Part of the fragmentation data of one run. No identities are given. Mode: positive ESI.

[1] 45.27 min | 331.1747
mz_array = np.array([98.9840, 228.9830, 56.9620, 54.9400, 91.1231, 117.0930, 72.9961, 177.0191, 271.0910, 95.0850, 81.0990, 70.9680, 148.9340, 123.0890, 82.9510, 85.0721, 313.0170])
intensity_array = np.array([100, 10, 10, 9, 9, 8, 8, 8, 8, 8, 8, 8, 7, 6, 5, 5, 5])

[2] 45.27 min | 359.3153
mz_array = np.array([99.0950, 100.0431, 270.1400, 57.0100, 341.3521])
intensity_array = np.array([100, 43, 14, 4, 4])

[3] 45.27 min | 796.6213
mz_array = np.array([184.0580, 524.4631, 552.5350, 185.1160, 523.5180, 86.1040, 552.9391, 556.3950])
intensity_array = np.array([100, 11, 8, 7, 6, 5, 5, 4])

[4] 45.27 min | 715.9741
mz_array = np.array([510.9720, 384.8170, 468.8120, 426.8370, 579.0060, 514.8881, 606.0311, 542.8521, 483.8880, 399.7260, 356.7751, 441.7630, 564.9260, 591.9750, 400.8080, 563.9641, 495.9410, 515.8511, 425.7860, 521.8530, 536.8420, 472.7560, 372.7740, 398.7260, 526.8431, 440.8240, 537.8950, 442.7941])
intensity_array = np.array([100, 76, 71, 71, 62, 47, 45, 40, 38, 31, 30, 29, 24, 24, 18, 15, 13, 13, 13, 12, 9, 9, 8, 8, 7, 7, 7, 6])

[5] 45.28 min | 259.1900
mz_array = np.array([122.9980, 175.0471, 56.9671, 101.0390, 111.0290, 105.0760, 133.1420, 147.0580, 98.9540, 95.1230, 119.0850, 217.0091, 69.0990, 241.2930, 129.0320, 91.0100, 54.9500, 81.0530, 185.0050, 203.0640, 58.9100, 137.0270, 70.9380, 73.0080, 121.0110, 231.0630, 79.0400, 157.0840])
intensity_array = np.array([100, 93, 76, 73, 69, 68, 68, 67, 61, 59, 56, 56, 55, 55, 49, 48, 48, 47, 42, 38, 36, 34, 32, 28, 27, 27, 27, 24])

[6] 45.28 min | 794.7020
mz_array = np.array([184.0750, 142.0611, 88.0540, 86.0170, 653.5530, 549.6130])
intensity_array = np.array([100, 100, 21, 7, 5, 5])

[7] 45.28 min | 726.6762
mz_array = np.array([74.0800, 667.5140, 543.4160, 726.6810, 337.1651, 542.7681, 509.4380, 585.5560, 543.8760, 503.4610, 391.9920, 482.0611, 708.5720, 291.9960, 481.2771, 395.9420])
intensity_array = np.array([100, 20, 15, 15, 11, 8, 7, 6, 6, 6, 5, 5, 5, 4, 4, 4])

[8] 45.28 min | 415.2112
mz_array = np.array([119.1080, 120.0600, 128.9980, 71.0470, 346.2080, 345.8380, 88.0021, 111.0730, 101.9940, 344.9160, 202.0800, 72.9870])
intensity_array = np.array([100, 50, 13, 13, 12, 10, 9, 7, 7, 6, 6, 4])

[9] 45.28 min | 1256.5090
mz_array = np.array([621.8790, 620.8920, 538.9490, 512.8021, 539.8770, 511.8880, 385.8090, 454.8230, 469.7340, 582.8690, 644.0690, 427.7360, 484.4861, 539.2500, 485.1471, 841.0760, 426.8491, 642.8300, 174.9611, 619.9330, 483.8490, 394.7081, 369.2700, 470.9100, 778.2390, 590.1561, 496.0270, 810.5490])
intensity_array = np.array([100, 84, 32, 28, 23, 19, 16, 13, 12, 12, 12, 10, 9, 9, 9, 9, 8, 8, 8, 7, 7, 7, 7, 7, 7, 7, 6, 6])

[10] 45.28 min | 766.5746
mz_array = np.array([184.0280, 102.1040, 625.3781, 748.5730, 103.0350])
intensity_array = np.array([100, 11, 6, 5, 4])

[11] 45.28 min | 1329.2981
mz_array = np.array([675.6480, 676.7630, 109.1220, 307.0941, 121.1040, 675.0980, 1261.3140, 370.0420, 369.4240, 547.7170, 676.1460, 229.1290, 147.1490, 149.0770, 754.6600, 207.2470, 277.3460, 257.2930, 631.3240, 428.8820, 1298.2380, 674.4040, 163.2140, 491.9760, 463.8440, 461.0140])
intensity_array = np.array([100, 83, 16, 16, 16, 13, 13, 12, 11, 10, 9, 9, 9, 7, 6, 6, 6, 6, 6, 6, 5, 5, 5, 4, 4, 4])

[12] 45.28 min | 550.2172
mz_array = np.array([384.7280, 426.8210, 468.9000, 356.7580, 510.9120, 239.0810, 240.9990, 240.0380, 355.9300, 222.0870, 223.0390, 221.1180, 372.0730])
intensity_array = np.array([100, 61, 39, 32, 15, 8, 6, 6, 5, 5, 5, 4, 4])

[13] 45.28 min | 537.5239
mz_array = np.array([70.9840, 85.0460, 299.0810, 56.9530, 300.0070, 415.9921, 148.9300, 123.0770, 411.9931, 167.1230, 281.9680, 359.8380, 495.9310, 94.9541, 223.0201, 416.3170, 66.9501, 453.8890, 281.0840, 504.1060, 383.7570, 97.1240, 81.0431, 99.0971, 239.1450, 333.2431, 168.1770, 345.9641])
intensity_array = np.array([100, 85, 77, 64, 60, 28, 24, 23, 18, 18, 17, 16, 16, 15, 14, 12, 12, 11, 11, 10, 10, 9, 9, 8, 8, 8, 8, 7])

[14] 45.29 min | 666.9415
mz_array = np.array([369.4221, 161.1080, 135.1000, 147.0471, 243.0871, 175.1060, 109.1150, 257.1971, 215.1021, 287.3110, 624.7980, 203.2370])
intensity_array = np.array([100, 11, 10, 8, 6, 6, 5, 4, 4, 4, 4, 4])

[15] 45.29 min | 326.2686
mz_array = np.array([242.0130, 58.9801, 88.0460, 121.0620, 56.9060, 183.0791, 71.0720, 284.2691, 85.0540, 266.0630, 164.9960, 308.2350, 83.0921, 89.0621, 117.0140, 224.0940, 243.8730, 95.0241, 253.0480, 281.1561])
intensity_array = np.array([100, 46, 21, 20, 15, 14, 10, 10, 10, 9, 7, 6, 5, 5, 5, 5, 5, 4, 4, 4])

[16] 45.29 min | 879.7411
mz_array = np.array([606.6360, 578.5390, 580.6531, 577.5071, 605.5811, 579.5720, 184.1110, 95.0540, 109.0670, 97.0340, 81.0580, 265.2220, 83.0280, 123.0450, 135.0740, 85.0110, 601.6871, 577.9890])
intensity_array = np.array([100, 83, 77, 53, 48, 44, 19, 18, 13, 9, 7, 7, 6, 5, 5, 5, 4, 4])

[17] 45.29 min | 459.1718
mz_array = np.array([224.9920, 159.0370, 240.0471, 383.3130, 148.9100, 300.0540, 239.0640, 167.0101, 226.1220, 299.0581, 221.1080, 168.0390, 222.0730, 73.0470, 296.1030, 119.0810, 226.9051, 150.0221, 295.0080, 88.0980, 56.9841, 281.9460, 280.9441, 74.0140, 228.0170, 81.0131, 223.1120, 282.2640])
intensity_array = np.array([100, 98, 89, 76, 73, 71, 61, 56, 55, 45, 44, 42, 38, 37, 32, 30, 25, 23, 20, 19, 19, 19, 18, 17, 16, 14, 13, 12])

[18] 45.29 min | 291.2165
mz_array = np.array([121.0390, 57.0140, 197.0220, 105.0070, 273.1250, 123.0710, 58.9640, 212.9851, 231.1451, 133.0331, 159.0101, 160.9611, 145.1181, 249.1491, 146.9860, 216.9770, 83.0160, 68.9310, 232.8610, 114.9170, 179.0721, 274.1320, 189.1050, 149.0671, 177.1520, 175.0670, 164.9750, 85.0660])
intensity_array = np.array([100, 48, 44, 26, 24, 23, 16, 15, 12, 12, 12, 11, 11, 10, 10, 10, 9, 8, 8, 7, 7, 7, 6, 6, 6, 6, 6, 5])

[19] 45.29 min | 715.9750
mz_array = np.array([511.9641, 427.7791, 579.9720, 385.7550, 607.0990, 543.8621, 469.7930, 515.8510, 384.7340, 426.8070, 442.8300, 510.9020, 400.7460, 468.9091, 564.8820, 357.7381, 485.0820, 592.9400, 356.7520, 470.1490, 483.8860, 401.8330, 484.7380, 566.0101, 538.5780, 398.6710, 522.9110, 578.9090])
intensity_array = np.array([100, 91, 78, 78, 69, 58, 53, 41, 40, 39, 35, 29, 28, 28, 24, 22, 22, 22, 21, 19, 18, 18, 17, 16, 14, 14, 13, 13])

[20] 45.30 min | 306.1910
mz_array = np.array([99.0720, 88.0220, 54.9770, 113.0381, 69.0131, 70.0060, 288.1980, 260.1960, 111.0640])
intensity_array = np.array([100, 42, 10, 8, 6, 5, 5, 5, 4])

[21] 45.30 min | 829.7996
mz_array = np.array([570.5480, 523.5880, 184.0690, 225.1321])
intensity_array = np.array([100, 38, 14, 6])

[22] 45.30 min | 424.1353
mz_array = np.array([99.0850, 353.9401, 352.0321, 89.0460, 239.1170, 382.1190, 87.9721, 56.9590, 116.9621])
intensity_array = np.array([100, 17, 7, 6, 5, 5, 4, 4, 4])

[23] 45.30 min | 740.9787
mz_array = np.array([88.0691, 535.8950, 184.0390, 617.9090, 508.9630, 494.0210, 467.3980, 299.1281, 439.0340, 466.5491, 185.0210, 575.8980, 535.4871, 451.7950, 81.1120, 498.7001, 723.8820, 518.8070, 338.0710, 538.5260, 638.9860, 630.4141, 239.0211, 467.7410, 359.0811, 507.9150, 722.5081, 522.8260])
intensity_array = np.array([100, 35, 28, 19, 18, 17, 16, 11, 9, 8, 8, 8, 8, 7, 6, 6, 6, 5, 5, 5, 5, 5, 5, 5, 5, 5, 5, 4])

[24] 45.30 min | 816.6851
mz_array = np.array([184.1440, 185.1200, 164.0050, 164.8770, 552.8201, 799.7390, 186.0080, 313.0650, 165.1830])
intensity_array = np.array([100, 28, 17, 7, 7, 6, 5, 4, 4])

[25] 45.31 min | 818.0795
mz_array = np.array([184.0570, 552.8900, 758.3710, 185.2380, 384.8680, 511.0161, 483.7220, 356.3811, 526.9590, 675.9410, 662.0430, 518.3140, 525.8400, 584.9471, 594.9711, 783.1490, 298.9340, 474.9170, 164.0540, 553.3750, 770.8600, 468.9880, 557.9920, 759.5140, 352.0470, 621.7571, 676.6371, 523.6750])
intensity_array = np.array([100, 59, 42, 25, 23, 22, 21, 18, 17, 16, 15, 14, 14, 13, 13, 13, 12, 12, 12, 12, 11, 11, 10, 9, 9, 8, 8, 8])

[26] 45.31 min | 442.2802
mz_array = np.array([99.0630, 88.0991, 100.0260, 102.1050, 58.9410, 117.0941, 59.9800, 353.0710, 353.3840, 114.9870, 103.0190, 277.0070, 182.0140, 352.3271, 85.1180, 142.1120, 74.0950, 400.1690, 202.1810, 130.1641, 370.0640, 84.0130, 356.9041, 155.1280, 175.0891, 382.2350, 314.1210, 236.9880])
intensity_array = np.array([100, 61, 31, 27, 25, 18, 13, 12, 11, 10, 9, 8, 8, 7, 7, 6, 5, 5, 5, 5, 5, 5, 4, 4, 4, 4, 4, 4])

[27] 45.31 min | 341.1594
mz_array = np.array([91.0240, 73.0070, 326.1630, 99.0860, 74.0260, 56.9960, 91.9370, 70.9720, 54.9240, 88.1051, 97.1221, 277.1060, 258.2990, 240.0181, 85.0321, 164.8690, 307.1081, 86.9980, 184.9790, 86.0600, 314.1820, 167.0530])
intensity_array = np.array([100, 85, 43, 41, 40, 28, 21, 18, 11, 9, 9, 6, 6, 6, 5, 5, 5, 5, 4, 4, 4, 4])

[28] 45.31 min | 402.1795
mz_array = np.array([98.9900, 225.0860, 296.1440, 226.1140, 240.0811, 222.0840, 239.0650, 221.0791, 300.0100, 100.0731, 149.0160, 314.2030, 295.0620, 171.0970, 166.9660, 73.0591, 185.0530, 227.0160, 228.0960, 299.0380, 91.0320, 129.0370, 150.0301, 156.9480, 167.9190, 92.0770, 281.9490, 139.1590])
intensity_array = np.array([100, 100, 93, 92, 63, 60, 54, 54, 44, 35, 32, 29, 25, 23, 23, 21, 20, 17, 17, 15, 15, 14, 12, 10, 9, 6, 6, 6])

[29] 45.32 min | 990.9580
mz_array = np.array([338.3350, 369.3460, 303.2100, 102.0870, 338.7340, 243.2011, 356.2570, 517.3741, 285.2041, 163.1521, 814.7380, 219.2300, 468.7680, 694.5690, 268.2810, 354.8660, 247.1941, 809.2000, 82.0690, 183.1490, 707.0610, 161.1840, 935.1080, 81.0730, 241.0590, 333.2740, 151.0540, 105.1100])
intensity_array = np.array([100, 42, 32, 29, 23, 21, 21, 19, 18, 18, 18, 17, 17, 16, 14, 13, 13, 13, 13, 12, 12, 11, 11, 11, 11, 11, 11, 10])

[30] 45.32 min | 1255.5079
mz_array = np.array([622.9350, 621.9190, 540.9860, 512.8220, 498.7310, 456.9141, 622.4821, 497.8300, 620.8890, 428.7440, 486.0661, 620.5100, 511.9390, 645.1951, 414.3451, 513.6640, 843.2401, 468.8591, 401.9040, 369.3780, 577.0421, 644.1761, 736.3751, 470.8260, 429.1730, 427.7070, 513.9670, 664.0090])
intensity_array = np.array([100, 64, 62, 27, 26, 24, 21, 20, 14, 13, 12, 12, 10, 10, 10, 10, 10, 10, 10, 9, 9, 9, 9, 8, 8, 8, 7, 7])

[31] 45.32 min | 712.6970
mz_array = np.array([381.8160, 571.5550, 423.8030, 465.8440, 507.9590, 603.0110, 396.7640, 575.7991, 438.7340, 539.9410, 511.7010, 576.1900, 480.8080, 439.3871, 561.0511, 588.9790, 561.7300, 397.1721, 464.8351, 518.8360, 520.8550, 397.7271, 381.4330, 570.5980, 694.4561, 464.3940, 578.8390, 508.3881])
intensity_array = np.array([100, 87, 87, 73, 65, 58, 38, 38, 37, 36, 35, 34, 33, 32, 32, 30, 29, 27, 23, 23, 23, 23, 22, 19, 18, 17, 17, 16])

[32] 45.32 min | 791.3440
mz_array = np.array([184.0220, 315.2710, 775.4420, 314.1890, 651.6000, 86.1081, 714.5400, 142.0640, 675.3621])
intensity_array = np.array([100, 58, 30, 10, 10, 7, 5, 5, 4])

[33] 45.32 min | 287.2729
mz_array = np.array([99.0591, 175.1611, 68.9470, 95.0970, 133.0851, 135.1250, 147.0900, 161.1240, 81.0650, 109.0500, 56.9960, 111.0820, 93.1270, 121.0340, 54.9730, 123.1340, 97.0590, 119.0141, 83.0930, 149.1141, 70.9531, 104.9631, 84.9930, 269.0820, 203.1070, 189.1690, 231.2900, 125.0851])
intensity_array = np.array([100, 77, 67, 67, 63, 55, 53, 52, 48, 46, 44, 43, 39, 39, 35, 32, 31, 27, 27, 27, 25, 23, 23, 20, 20, 16, 16, 15])

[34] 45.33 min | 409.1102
mz_array = np.array([228.9620, 271.0511, 356.9540, 352.7211, 231.0851, 97.0841, 56.9250, 83.0881, 68.9910, 384.7581, 207.0891, 348.9191, 280.1300, 292.8000, 143.1271, 353.2141])
intensity_array = np.array([100, 63, 12, 10, 9, 8, 7, 7, 6, 5, 5, 5, 5, 4, 4, 4])

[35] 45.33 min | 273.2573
mz_array = np.array([147.1150, 109.1090, 121.1290, 161.1240, 105.0220, 133.0450, 81.0300, 94.9760, 119.0681, 135.0941, 69.0540, 107.0960, 255.0030, 203.1700, 123.0720, 189.0910, 57.0071, 131.0651, 174.9150, 55.0381, 85.0810, 111.0881, 191.0600, 231.1590, 217.1600, 199.1680, 93.0810, 66.9820])
intensity_array = np.array([100, 73, 67, 63, 52, 51, 50, 50, 47, 41, 40, 40, 40, 38, 38, 36, 35, 34, 31, 30, 29, 26, 26, 26, 25, 22, 22, 21])

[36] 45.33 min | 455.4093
mz_array = np.array([231.0490, 167.0401, 371.6521, 56.9150, 437.2960, 357.7171, 385.8730, 213.1150, 184.1170, 437.6501, 355.8650, 70.9630, 372.1590, 355.4290, 67.0991, 228.1721, 102.0640, 148.9170, 95.0920, 358.1110, 81.0260, 409.9361, 399.3661, 421.0130, 338.2050, 341.2000, 354.7890, 367.1750])
intensity_array = np.array([100, 24, 22, 20, 18, 16, 16, 14, 12, 12, 12, 11, 11, 10, 9, 8, 8, 8, 8, 8, 8, 7, 7, 7, 7, 7, 6, 6])

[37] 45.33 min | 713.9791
mz_array = np.array([508.8890, 424.7550, 576.9710, 466.8841, 382.7260, 603.9750, 540.8881, 481.7890, 397.7340, 355.0350, 512.7540, 398.7851, 590.0220, 562.8850, 440.0951, 513.1351, 438.7620, 534.7921, 509.6960, 561.8541, 492.8620, 519.6960, 412.7870, 520.0730, 423.7471, 396.6500, 482.5650, 470.6760])
intensity_array = np.array([100, 87, 79, 73, 71, 55, 53, 33, 28, 27, 23, 20, 19, 16, 16, 15, 9, 9, 8, 8, 8, 8, 7, 7, 7, 7, 7, 7])

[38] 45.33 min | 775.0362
mz_array = np.array([315.3391, 314.3831, 509.9120, 715.0360, 467.8871, 513.8300, 482.8030, 541.8740, 425.8600, 383.7591, 577.7860, 578.1041, 440.7890, 605.0360, 398.9250, 590.8381, 355.7110, 183.9890, 525.9550, 551.7770, 514.4980, 550.9150, 542.3401, 510.7400, 552.1221, 356.1070, 563.8930, 499.0170])
intensity_array = np.array([100, 49, 43, 31, 28, 25, 24, 22, 18, 16, 16, 15, 14, 12, 9, 8, 8, 8, 7, 7, 7, 6, 6, 6, 5, 5, 5, 5])

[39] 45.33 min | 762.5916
mz_array = np.array([184.0271, 185.0900, 186.1040, 86.0420])
intensity_array = np.array([100, 24, 10, 4])

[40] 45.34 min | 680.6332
mz_array = np.array([680.6280, 551.4290, 495.2530, 607.4681, 662.5740, 312.3370, 663.5161, 472.9470, 663.0100, 439.0880, 551.0391, 514.8121, 513.7881, 556.9630, 383.6760, 663.9371, 429.9740, 405.1281, 299.1970, 557.2760, 388.7110, 403.9871, 487.9610, 437.4130, 488.5121, 312.0161, 582.2250, 528.6890])
intensity_array = np.array([100, 28, 28, 25, 17, 17, 9, 7, 5, 5, 4, 3, 3, 3, 3, 3, 3, 3, 3, 2, 2, 2, 2, 2, 2, 2, 2, 2])

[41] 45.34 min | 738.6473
mz_array = np.array([183.9940, 184.9680, 721.4051, 86.1150])
intensity_array = np.array([100, 12, 5, 5])

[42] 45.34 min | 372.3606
mz_array = np.array([128.9880, 111.0680, 286.0561, 358.8290, 72.9621, 147.0090, 91.0431, 130.0390, 356.0510, 112.0041, 284.9440, 71.0870, 148.0070, 102.0130, 74.0340, 56.9030, 356.9380, 267.2250, 299.9781, 149.0250, 92.0671, 295.1381, 270.1041, 249.1461, 71.9781, 59.9860, 150.0220, 88.1060])
intensity_array = np.array([100, 80, 71, 58, 58, 45, 44, 35, 33, 32, 30, 29, 22, 20, 19, 19, 18, 17, 17, 15, 11, 11, 9, 9, 9, 9, 9, 8])

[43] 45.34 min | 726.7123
mz_array = np.array([74.0491, 543.5090, 667.3990, 337.2061, 551.3600, 309.2160, 708.5600])
intensity_array = np.array([100, 15, 8, 7, 5, 5, 4])

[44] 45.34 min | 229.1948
mz_array = np.array([100.0480, 68.9700, 114.0680, 115.0601, 54.9820, 95.0870, 108.0190, 150.9720, 109.0740, 83.0500, 105.0490])
intensity_array = np.array([100, 16, 14, 10, 9, 7, 6, 6, 6, 5, 5])

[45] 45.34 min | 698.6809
mz_array = np.array([556.9270, 698.6741, 634.9080, 225.0120, 589.1050, 530.1950, 74.0380, 440.6770, 472.0210, 482.9310, 98.1270, 544.6171, 123.0871, 73.0700, 513.3790, 548.7330, 411.2251, 239.2040, 554.9170, 148.9970, 663.6260, 472.8020, 387.3671, 592.8720, 487.8070, 490.5320, 375.9360, 184.1480])
intensity_array = np.array([100, 60, 50, 50, 48, 47, 45, 43, 43, 42, 40, 39, 38, 38, 38, 37, 36, 34, 31, 30, 30, 26, 26, 25, 24, 24, 23, 23])

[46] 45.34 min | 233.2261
mz_array = np.array([57.0140, 176.9971, 178.0170, 120.9911, 107.1040, 109.0641, 69.0700, 215.0300, 191.1381, 95.0090, 105.0010, 187.0730, 149.0531, 162.9720, 54.9200, 159.0840, 58.9910, 93.0680, 131.1080, 80.9430, 135.1270, 82.9211, 175.0040, 204.9861, 147.1021, 218.0771, 217.0870, 111.0321])
intensity_array = np.array([100, 52, 44, 41, 38, 33, 32, 31, 30, 30, 30, 30, 27, 25, 22, 20, 20, 20, 18, 17, 17, 14, 14, 13, 12, 11, 11, 11])

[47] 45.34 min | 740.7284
mz_array = np.array([88.0770, 183.9140, 467.4850, 185.0471, 599.5980, 722.5830, 536.3620, 448.4520, 523.4871, 536.0021, 618.0190, 89.1111, 495.5970, 87.0410, 305.3771, 523.0060, 185.9730, 575.6990, 589.8220, 438.7180, 574.3750, 451.8581, 723.8210, 398.2480, 526.9731, 312.3810])
intensity_array = np.array([100, 72, 21, 18, 12, 10, 10, 9, 9, 8, 7, 6, 6, 6, 5, 5, 5, 5, 5, 5, 4, 4, 4, 4, 4, 4])

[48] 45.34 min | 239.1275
mz_array = np.array([221.0760, 91.0061, 89.0280, 105.0640, 73.0131, 44.9600, 56.9410, 95.0820, 119.0860, 133.0780, 123.0900, 109.0961, 148.9221, 70.9280, 81.0910, 68.9410, 197.1960, 135.0831, 124.9741, 164.9251, 211.0320, 97.0780, 179.1610, 66.9630, 183.1200, 54.9610, 111.0651, 203.1600])
intensity_array = np.array([100, 65, 39, 37, 36, 36, 35, 23, 19, 18, 18, 15, 12, 11, 10, 10, 10, 9, 8, 8, 8, 8, 8, 8, 7, 7, 7, 6])

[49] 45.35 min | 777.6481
mz_array = np.array([717.9200, 544.9210, 513.1090, 428.7701, 125.0130, 516.8280, 470.8810, 512.7550, 485.7490, 580.9800, 760.3940, 608.0211, 386.6851, 593.9140, 510.9111, 528.9191, 517.7990, 146.9900, 443.7601, 183.8110, 184.1140, 718.8121, 566.0220, 284.1731, 385.8210, 587.7230, 566.9100, 444.7551])
intensity_array = np.array([100, 95, 91, 84, 80, 79, 75, 70, 58, 52, 42, 42, 39, 38, 36, 34, 32, 31, 29, 29, 27, 27, 26, 26, 23, 23, 22, 21])

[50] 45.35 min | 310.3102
mz_array = np.array([58.9810, 101.0790, 57.0620, 97.1201, 83.0680, 111.0311, 275.3060, 68.9890, 71.1020, 265.0710, 148.9531, 250.1510, 123.0790, 268.1780, 100.1210, 95.0351, 179.1771, 137.0370, 114.0470, 87.0350, 135.0530, 85.0860, 117.0080, 109.0630, 225.2530, 233.2220, 232.8930, 96.0790])
intensity_array = np.array([100, 94, 49, 43, 27, 20, 19, 16, 16, 14, 13, 12, 10, 10, 10, 10, 9, 9, 8, 8, 8, 8, 7, 7, 7, 6, 6, 6])

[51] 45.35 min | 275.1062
mz_array = np.array([104.9400, 257.1070, 196.9630, 80.9920, 123.0351, 109.0950, 95.0980, 121.1490, 147.1860, 106.9990, 70.9921, 135.0311, 148.9630, 57.0290, 145.9471, 89.0241, 158.8880, 215.1020, 172.9981, 165.1040, 93.0231, 161.0651, 83.0911, 137.0090, 203.1640, 141.0800, 247.0171, 66.9520])
intensity_array = np.array([100, 32, 26, 17, 15, 14, 14, 13, 12, 12, 11, 10, 10, 9, 8, 8, 7, 7, 7, 7, 7, 6, 6, 6, 6, 6, 5, 5])

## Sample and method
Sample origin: Homo sapiens
Acquired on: Orbitrap Eclipse
Preparation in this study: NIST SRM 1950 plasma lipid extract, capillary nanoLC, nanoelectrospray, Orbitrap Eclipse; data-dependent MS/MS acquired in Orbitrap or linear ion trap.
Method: MS/MS in quadrupole linear ion trap
Material: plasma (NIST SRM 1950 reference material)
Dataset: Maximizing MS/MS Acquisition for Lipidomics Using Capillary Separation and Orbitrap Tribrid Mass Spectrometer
